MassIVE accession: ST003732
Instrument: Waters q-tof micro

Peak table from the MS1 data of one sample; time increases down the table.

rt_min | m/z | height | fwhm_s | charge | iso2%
9.05 | 1009.856 | 7.7e3 | 4 | 1 | 30
9.05 | 1094.996 | 3.4e3 | 3 | 1 | -
9.05 | 1087.896 | 1.8e3 | 4 | 1 | 34
9.05 | 326.379 | 1.4e3 | 13 | - | -
9.05 | 887.766 | 4.1e3 | 3 | 1 | 22
9.05 | 1139.924 | 1.9e3 | 3 | - | -
9.05 | 910.822 | 1.4e3 | 3 | 1 | -
9.05 | 903.737 | 4.6e3 | 3 | 1 | 32
9.05 | 1172.039 | 2.2e3 | 6 | 1 | -
9.05 | 1114.923 | 1.8e3 | 4 | 1 | -
9.06 | 908.815 | 1.3e3 | 2 | - | -
9.07 | 1017.944 | 1.5e3 | 3 | - | -
9.07 | 968.870 | 5.7e3 | 4 | 1 | 14
9.07 | 1011.853 | 2.1e3 | 4 | - | -
9.07 | 983.841 | 8.2e3 | 3 | 1 | 26
9.07 | 1035.876 | 2.5e3 | 2 | - | -
9.08 | 301.144 | 1.7e3 | 2 | - | -
9.08 | 967.868 | 8.6e3 | 4 | - | -
9.08 | 964.917 | 5.9e3 | 4 | 1 | 8
9.08 | 1003.936 | 3.3e3 | 3 | 1 | 28
9.09 | 1067.963 | 1.8e3 | 3 | - | -
9.09 | 1041.951 | 1.7e3 | 5 | 1 | -
9.09 | 1171.040 | 2.0e3 | 3 | - | -
9.09 | 1061.885 | 1.6e3 | 4 | - | -
9.10 | 941.850 | 4.7e3 | 2 | 1 | 15
9.10 | 936.895 | 1.0e4 | 3 | 1 | 21
9.10 | 1028.959 | 1.6e3 | 3 | - | -
9.10 | 1087.901 | 1.3e3 | 2 | - | -
9.11 | 957.826 | 3.8e3 | 2 | 1 | 19
9.12 | 1003.949 | 2.5e3 | 4 | - | -
9.12 | 1067.977 | 1.6e3 | 4 | - | -
9.12 | 994.877 | 1.5e3 | 2 | - | -
9.12 | 301.142 | 1.7e3 | 9 | - | -
9.12 | 181.035 | 1.3e3 | 9 | - | -
9.12 | 1139.936 | 1.3e3 | 2 | - | -
9.13 | 708.500 | 1.5e3 | 2 | - | -
9.13 | 288.922 | 1.3e3 | 21 | - | -
9.13 | 1071.944 | 1.3e3 | 2 | - | -
9.17 | 239.149 | 1.5e3 | 6 | - | -
9.17 | 976.929 | 3.0e3 | 4 | - | -
9.17 | 1173.050 | 1.4e3 | 1 | - | -
9.18 | 1168.973 | 1.5e3 | 4 | 1 | -
9.18 | 920.901 | 1.8e3 | 4 | - | -
9.18 | 977.925 | 3.0e3 | 4 | 1 | 60
9.18 | 1141.961 | 2.5e3 | 2 | - | -
9.19 | 974.844 | 1.3e3 | 2 | 1 | -
9.19 | 992.940 | 5.0e3 | 3 | - | -
9.19 | 1174.062 | 2.5e3 | 2 | - | -
9.19 | 1167.965 | 2.4e3 | 4 | 1 | 26
9.19 | 1089.916 | 2.3e3 | 4 | - | -
9.20 | 1121.022 | 1.1e4 | 3 | 1 | 38
9.20 | 1047.930 | 3.5e3 | 4 | 1 | -
9.20 | 1125.977 | 3.0e3 | 4 | 1 | -
9.20 | 894.884 | 1.8e3 | 3 | 1 | -
9.20 | 1084.001 | 1.7e3 | 8 | 1 | 31
9.20 | 1141.947 | 2.8e3 | 4 | 1 | 38
9.20 | 1100.964 | 2.6e3 | 4 | - | -
9.20 | 1151.993 | 2.6e3 | 4 | 1 | 46
9.20 | 1115.938 | 2.4e3 | 3 | 1 | 55
9.20 | 1073.932 | 1.6e3 | 3 | - | -
9.20 | 911.880 | 1.4e3 | 1 | - | -
9.21 | 1068.990 | 8.8e3 | 4 | 1 | 39
9.21 | 1096.009 | 8.0e3 | 4 | - | -
9.21 | 1147.037 | 7.4e3 | 4 | 1 | 39
9.21 | 1063.903 | 2.7e3 | 4 | - | -
9.21 | 1073.947 | 2.7e3 | 4 | - | -
9.22 | 1095.006 | 1.0e4 | 3 | - | -
9.22 | 1021.914 | 7.5e3 | 4 | 1 | 31
9.22 | 1099.963 | 3.4e3 | 3 | - | -
9.22 | 1173.057 | 2.6e3 | 3 | - | -
9.22 | 1090.926 | 2.2e3 | 4 | - | -
9.22 | 1064.900 | 1.8e3 | 3 | 1 | -
9.22 | 1037.889 | 4.7e3 | 4 | 1 | 33
9.22 | 1097.014 | 3.2e3 | 3 | - | -
9.22 | 1058.989 | 1.8e3 | 5 | 1 | -
9.22 | 1146.048 | 1.8e3 | 2 | - | -
9.22 | 907.748 | 1.4e3 | 2 | 1 | -
9.23 | 1174.054 | 2.5e3 | 5 | - | -
9.23 | 859.809 | 4.5e3 | 2 | - | -
9.23 | 1057.984 | 2.3e3 | 5 | - | -
9.23 | 893.807 | 1.6e3 | 2 | 1 | -
9.23 | 905.753 | 7.7e3 | 3 | 1 | 26
9.23 | 858.807 | 6.5e3 | 2 | 1 | 25
9.23 | 1119.004 | 2.5e3 | 2 | 1 | -
9.23 | 1145.021 | 2.4e3 | 3 | 1 | -
9.23 | 937.854 | 2.2e3 | 3 | - | -
9.23 | 863.764 | 1.9e3 | 1 | - | -
9.23 | 867.796 | 1.8e3 | 2 | 1 | -
9.23 | 925.852 | 1.5e3 | 2 | 1 | -
9.23 | 1045.994 | 1.5e3 | 2 | - | -
9.24 | 889.779 | 7.1e3 | 2 | 1 | 27
9.24 | 1047.958 | 2.0e3 | 1 | - | -
9.24 | 913.835 | 2.0e3 | 3 | - | -
9.24 | 780.758 | 2.4e3 | 2 | 1 | -
9.24 | 1019.971 | 2.2e3 | 3 | - | -
9.25 | 931.768 | 5.6e3 | 3 | 1 | 26
9.25 | 938.860 | 1.4e3 | 2 | 1 | -
9.25 | 915.794 | 4.7e3 | 3 | 1 | 34
9.25 | 1012.880 | 4.0e3 | 3 | 1 | -
9.25 | 1031.973 | 3.3e3 | 6 | 1 | -
9.26 | 995.899 | 7.8e3 | 3 | 1 | 29
9.26 | 932.774 | 3.4e3 | 1 | - | -
9.26 | 1047.943 | 1.6e3 | 2 | - | -
9.26 | 1011.874 | 5.9e3 | 3 | - | -
9.26 | 1110.023 | 1.5e3 | 4 | 1 | -
9.27 | 969.885 | 4.1e3 | 3 | 1 | -
9.27 | 1005.952 | 1.9e3 | 3 | 1 | 22
9.28 | 985.859 | 4.1e3 | 2 | 1 | 28
9.28 | 1056.993 | 2.5e3 | 3 | - | -
9.28 | 971.878 | 1.3e3 | 3 | - | -
9.28 | 1083.006 | 1.3e3 | 3 | - | -
9.29 | 1051.902 | 1.5e3 | 3 | - | -
9.30 | 1030.975 | 3.1e3 | 4 | - | -
9.30 | 1141.953 | 1.8e3 | 3 | - | -
9.30 | 969.870 | 1.7e3 | 2 | - | -
9.31 | 1122.019 | 1.7e3 | 2 | - | -
9.33 | 1004.963 | 2.0e3 | 4 | - | -
9.33 | 948.930 | 1.8e3 | 3 | 1 | -
9.34 | 195.123 | 1.3e3 | 33 | - | -
9.35 | 1143.970 | 2.8e3 | 4 | - | -
9.35 | 664.457 | 2.7e3 | 43 | - | -
9.35 | 1176.067 | 2.2e3 | 5 | 1 | -
9.35 | 1154.010 | 2.0e3 | 7 | - | -
9.35 | 1169.981 | 2.0e3 | 3 | - | -
9.35 | 1145.976 | 1.3e3 | 2 | 1 | -
9.35 | 978.942 | 1.9e3 | 2 | - | -
9.35 | 1112.021 | 1.5e3 | 3 | - | -
9.36 | 1091.937 | 5.2e3 | 4 | - | -
9.36 | 1127.994 | 3.0e3 | 4 | 1 | 38
9.36 | 1093.935 | 2.3e3 | 3 | - | -
9.36 | 1074.016 | 2.3e3 | 4 | - | -
9.36 | 1123.038 | 7.3e3 | 4 | 1 | 39
9.36 | 1149.054 | 4.8e3 | 6 | 1 | 48
9.36 | 1101.979 | 4.0e3 | 4 | 1 | 28
9.36 | 1117.951 | 3.7e3 | 4 | 1 | 47
9.36 | 1144.969 | 2.3e3 | 4 | - | -
9.36 | 1093.949 | 2.2e3 | 2 | - | -
9.36 | 1170.972 | 1.4e3 | 3 | - | -
9.36 | 1075.961 | 7.4e3 | 4 | 1 | 30
9.37 | 1097.022 | 1.0e4 | 4 | 1 | 43
9.37 | 1112.034 | 2.0e3 | 6 | 1 | -
9.37 | 1092.941 | 4.4e3 | 4 | - | -
9.37 | 1143.951 | 1.4e3 | 3 | - | -
9.37 | 1175.070 | 2.7e3 | 8 | - | -
9.37 | 1086.031 | 2.0e3 | 2 | - | -
9.38 | 1049.948 | 7.6e3 | 3 | 1 | 33
9.38 | 1073.013 | 5.9e3 | 4 | - | -
9.38 | 1087.020 | 2.2e3 | 6 | - | -
9.38 | 1077.997 | 1.4e3 | 2 | 1 | -
9.38 | 1065.920 | 6.0e3 | 3 | 1 | -
9.39 | 1040.908 | 2.5e3 | 4 | - | -
9.39 | 1147.037 | 1.7e3 | 4 | - | -
9.40 | 1039.905 | 3.2e3 | 3 | - | -
9.40 | 1076.980 | 2.5e3 | 1 | - | -
9.40 | 722.511 | 2.2e3 | 26 | - | -
9.41 | 1023.928 | 4.6e3 | 3 | 1 | 20
9.41 | 933.783 | 6.4e3 | 3 | 1 | 22
9.41 | 907.770 | 3.4e3 | 3 | 1 | 28
9.41 | 1065.905 | 1.5e3 | 2 | - | -
9.42 | 917.810 | 6.5e3 | 2 | 1 | 26
9.42 | 860.825 | 3.3e3 | 3 | 1 | 39
9.42 | 891.795 | 3.3e3 | 2 | 1 | -
9.42 | 1025.939 | 1.4e3 | 2 | - | -
9.42 | 1155.012 | 1.4e3 | 6 | - | -
9.43 | 1065.941 | 2.0e3 | 2 | - | -
9.43 | 959.799 | 2.7e3 | 3 | 1 | -
9.43 | 808.790 | 1.4e3 | 3 | 1 | -
9.43 | 1085.023 | 3.9e3 | 4 | 1 | -
9.43 | 997.912 | 2.5e3 | 2 | 1 | -
9.43 | 943.824 | 2.4e3 | 3 | 1 | -
9.43 | 362.926 | 1.3e3 | 9 | - | -
9.44 | 992.959 | 8.6e3 | 2 | 1 | 24
9.44 | 1013.887 | 2.5e3 | 2 | 1 | -
9.45 | 1059.005 | 4.2e3 | 3 | 1 | 61
9.45 | 1063.970 | 1.9e3 | 2 | 1 | -
9.45 | 1079.942 | 1.6e3 | 2 | - | -
9.45 | 181.037 | 1.4e3 | 2 | - | -
9.45 | 1097.044 | 1.4e3 | 1 | - | -
9.46 | 301.142 | 1.8e3 | 24 | - | -
9.46 | 1111.041 | 1.3e3 | 2 | - | -
9.47 | 1032.997 | 1.9e3 | 4 | 1 | -
9.50 | 1177.086 | 2.4e3 | 2 | 1 | -
9.50 | 976.964 | 1.8e3 | 2 | 1 | -
9.50 | 1128.053 | 1.7e3 | 3 | - | -
9.50 | 1130.009 | 3.8e3 | 5 | - | -
9.50 | 1152.073 | 3.3e3 | 7 | 1 | -
9.50 | 1145.975 | 2.4e3 | 3 | - | -
9.50 | 1140.065 | 2.0e3 | 7 | - | -
9.51 | 1125.054 | 9.2e3 | 4 | 1 | -
9.51 | 1103.994 | 8.6e3 | 4 | 1 | 32
9.51 | 1119.967 | 6.1e3 | 4 | 1 | 44
9.51 | 1146.990 | 2.8e3 | 2 | - | -
9.51 | 1131.010 | 2.5e3 | 5 | 1 | -
9.51 | 1141.068 | 2.4e3 | 3 | - | -
9.51 | 1156.014 | 1.4e3 | 3 | - | -
9.52 | 1151.070 | 3.5e3 | 3 | - | -
9.52 | 1114.052 | 3.2e3 | 6 | - | -
9.52 | 326.378 | 1.4e3 | 26 | - | -
9.53 | 1093.953 | 9.3e3 | 3 | 1 | 29
9.53 | 950.950 | 1.5e3 | 3 | - | -
9.53 | 1115.055 | 3.0e3 | 2 | 1 | -
9.53 | 1102.039 | 1.7e3 | 2 | - | -
9.55 | 1051.964 | 5.7e3 | 3 | 1 | 24
9.55 | 1067.935 | 4.1e3 | 3 | 1 | 29
9.55 | 1151.070 | 2.9e3 | 4 | - | -
9.56 | 1178.087 | 1.9e3 | 6 | - | -
9.56 | 888.865 | 2.8e3 | 1 | - | -
9.58 | 945.843 | 2.1e3 | 2 | 1 | -
9.58 | 919.827 | 2.0e3 | 2 | 1 | -
9.58 | 909.781 | 2.0e3 | 3 | - | -
9.58 | 914.870 | 8.6e3 | 3 | 1 | 27
9.58 | 940.885 | 6.7e3 | 2 | 1 | 28
9.58 | 862.838 | 4.0e3 | 2 | - | -
9.58 | 961.815 | 2.8e3 | 2 | - | -
9.58 | 1052.985 | 1.5e3 | 2 | - | -
9.59 | 888.854 | 8.2e3 | 2 | 1 | 24
9.59 | 721.507 | 4.1e3 | 85 | 1 | -
9.59 | 1020.990 | 3.6e3 | 2 | 1 | 25
9.59 | 1113.054 | 3.4e3 | 3 | - | -
9.59 | 966.903 | 3.4e3 | 2 | 1 | 29
9.59 | 935.799 | 2.1e3 | 3 | 1 | -
9.59 | 893.809 | 1.9e3 | 2 | 1 | -
9.59 | 910.787 | 1.6e3 | 3 | 1 | -
9.59 | 1025.944 | 1.5e3 | 2 | 1 | -
9.59 | 883.765 | 1.4e3 | 3 | - | -
9.60 | 863.842 | 2.5e3 | 3 | 1 | -
9.60 | 1073.054 | 1.5e3 | 2 | - | -
9.60 | 1087.039 | 4.7e3 | 3 | 1 | 40
9.60 | 362.927 | 1.5e3 | 11 | - | -
9.60 | 837.820 | 1.7e3 | 2 | 1 | -
9.61 | 836.822 | 2.8e3 | 2 | 1 | -
9.61 | 1031.017 | 1.4e3 | 3 | - | -
9.61 | 1062.027 | 1.6e3 | 4 | 1 | -
9.61 | 1091.989 | 1.6e3 | 3 | 1 | -
9.61 | 857.759 | 1.6e3 | 2 | 1 | 36
9.62 | 1158.043 | 1.4e3 | 2 | - | -
9.62 | 1061.020 | 1.8e3 | 3 | - | -
9.63 | 1134.017 | 1.4e3 | 2 | - | -
9.64 | 1154.089 | 3.3e3 | 4 | - | -
9.64 | 301.141 | 2.0e3 | 6 | 1 | -
9.64 | 1174.010 | 1.7e3 | 5 | 1 | -
9.65 | 1132.026 | 5.5e3 | 3 | 1 | 42
9.65 | 1147.996 | 4.3e3 | 3 | 1 | -
9.65 | 1153.085 | 4.1e3 | 5 | - | -
9.66 | 1155.083 | 1.6e3 | 5 | - | -
9.66 | 1158.047 | 1.4e3 | 2 | 1 | -
9.67 | 1106.013 | 8.8e3 | 3 | 1 | -
9.67 | 1142.080 | 2.8e3 | 3 | 1 | 22
9.68 | 1121.983 | 6.5e3 | 3 | 1 | 45
9.69 | 181.035 | 1.6e3 | 14 | - | -
9.69 | 1079.993 | 4.5e3 | 3 | 1 | 36
9.69 | 1095.967 | 3.8e3 | 3 | 1 | 43
9.70 | 326.379 | 1.6e3 | 4 | - | -
9.70 | 1116.064 | 1.6e3 | 2 | - | -
9.72 | 1116.082 | 1.3e3 | 1 | - | -
9.73 | 1049.020 | 1.5e3 | 3 | - | -
9.74 | 1115.072 | 1.7e3 | 3 | - | -
9.74 | 1079.970 | 1.4e3 | 3 | - | -
9.75 | 916.891 | 1.9e3 | 2 | 1 | -
9.75 | 911.794 | 1.8e3 | 3 | 1 | 30
9.75 | 1116.069 | 1.6e3 | 2 | - | -
9.75 | 916.879 | 2.4e3 | 2 | 1 | 20
9.75 | 895.822 | 1.9e3 | 3 | 1 | 29
9.75 | 301.139 | 1.7e3 | 2 | - | -
9.75 | 1115.060 | 1.4e3 | 2 | - | -
9.75 | 663.453 | 4.6e3 | 10 | - | -
9.75 | 1059.039 | 2.5e3 | 3 | 1 | 23
9.75 | 1063.997 | 1.4e3 | 1 | 1 | -
9.76 | 890.868 | 5.6e3 | 3 | 1 | 25
9.76 | 1089.053 | 1.4e3 | 2 | 1 | -
9.77 | 1033.023 | 2.4e3 | 3 | - | -
9.77 | 869.809 | 2.4e3 | 2 | 1 | 35
9.77 | 864.854 | 7.3e3 | 2 | 1 | 19
9.77 | 885.782 | 3.7e3 | 2 | 1 | 28
9.77 | 1157.085 | 1.5e3 | 2 | - | -
9.78 | 1034.035 | 2.2e3 | 3 | 1 | -
9.78 | 1161.058 | 2.0e3 | 3 | - | -
9.78 | 890.880 | 1.4e3 | 1 | - | -
9.79 | 1155.099 | 5.0e3 | 3 | 1 | 38
9.79 | 1177.043 | 1.4e3 | 2 | - | -
9.80 | 664.452 | 2.1e3 | 2 | - | -
9.80 | 1136.047 | 1.8e3 | 2 | - | -
9.81 | 1129.083 | 7.6e3 | 3 | 1 | 41
9.81 | 1150.011 | 2.9e3 | 2 | - | -
9.81 | 1134.039 | 4.0e3 | 3 | 1 | -
9.82 | 1151.022 | 2.7e3 | 1 | 1 | -
9.82 | 1123.996 | 1.8e3 | 2 | - | -
9.82 | 1104.070 | 4.9e3 | 2 | - | -
9.82 | 1124.009 | 1.8e3 | 3 | - | -
9.82 | 1103.067 | 4.8e3 | 3 | 1 | -
9.82 | 1108.023 | 2.4e3 | 2 | 1 | -
9.85 | 663.476 | 1.8e3 | 3 | - | -
9.88 | 1087.079 | 1.4e3 | 3 | - | -
9.89 | 1087.065 | 1.4e3 | 1 | 1 | -
9.90 | 1066.014 | 2.1e3 | 2 | 1 | 38
9.90 | 1184.143 | 1.7e3 | 2 | - | -
9.91 | 918.899 | 1.9e3 | 3 | - | -
9.91 | 1061.058 | 2.5e3 | 3 | 1 | 34
9.91 | 1183.128 | 1.3e3 | 3 | - | -
9.92 | 913.812 | 2.2e3 | 3 | 1 | 40
9.93 | 369.353 | 1.1e4 | 3 | 1 | -
9.93 | 1157.120 | 3.1e3 | 2 | 1 | -
9.93 | 897.841 | 1.4e3 | 2 | 1 | -
9.93 | 892.886 | 5.2e3 | 2 | 1 | 20
9.93 | 913.821 | 2.0e3 | 2 | 1 | 42
9.96 | 1131.107 | 1.5e3 | 3 | - | -
9.96 | 664.467 | 1.7e3 | 2 | - | -
